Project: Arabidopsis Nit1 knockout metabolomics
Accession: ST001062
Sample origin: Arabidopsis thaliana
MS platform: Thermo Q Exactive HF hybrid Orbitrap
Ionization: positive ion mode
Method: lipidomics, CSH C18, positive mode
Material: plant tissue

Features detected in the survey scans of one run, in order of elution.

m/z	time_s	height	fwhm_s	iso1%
522.562	462	2.2e6	4	42
407.368	462	6.1e5	7	38
479.393	462	5.4e5	13	-
886.736	463	2.9e6	4	65
769.489	463	6.0e5	9	68
816.724	463	5.6e5	3	63
663.608	463	5.2e5	4	-
630.598	464	3.9e6	3	51
892.245	464	1.6e6	3	78
448.841	464	1.4e6	3	53
654.568	464	1.2e6	4	-
896.674	464	9.4e5	2	44
162.149	464	8.8e5	4	-
882.029	464	8.4e5	3	111
895.539	464	7.8e5	4	31
162.153	464	6.0e5	3	-
676.641	464	5.8e5	3	47
653.564	465	2.2e6	4	-
628.589	465	6.8e5	4	33
896.039	465	5.4e5	3	-
633.544	466	1.2e6	3	37
593.551	466	5.3e5	4	26
226.952	466	4.9e5	8	-
800.729	466	6.7e5	4	63
413.267	467	1.7e6	7	-
646.593	467	1.0e6	5	53
805.685	467	5.0e5	4	72
392.779	467	1.2e6	5	36
821.628	467	5.6e5	4	61
784.550	468	4.0e6	7	46
722.646	468	5.5e5	4	44
214.074	468	6.1e5	12	-
141.001	469	4.0e6	7	-
835.644	469	2.8e6	4	61
214.080	469	1.3e6	11	-
789.617	469	7.1e5	4	55
1164.841	469	6.0e5	5	62
785.664	469	4.9e5	5	40
414.270	469	5.0e5	7	13
775.680	470	7.8e5	4	54
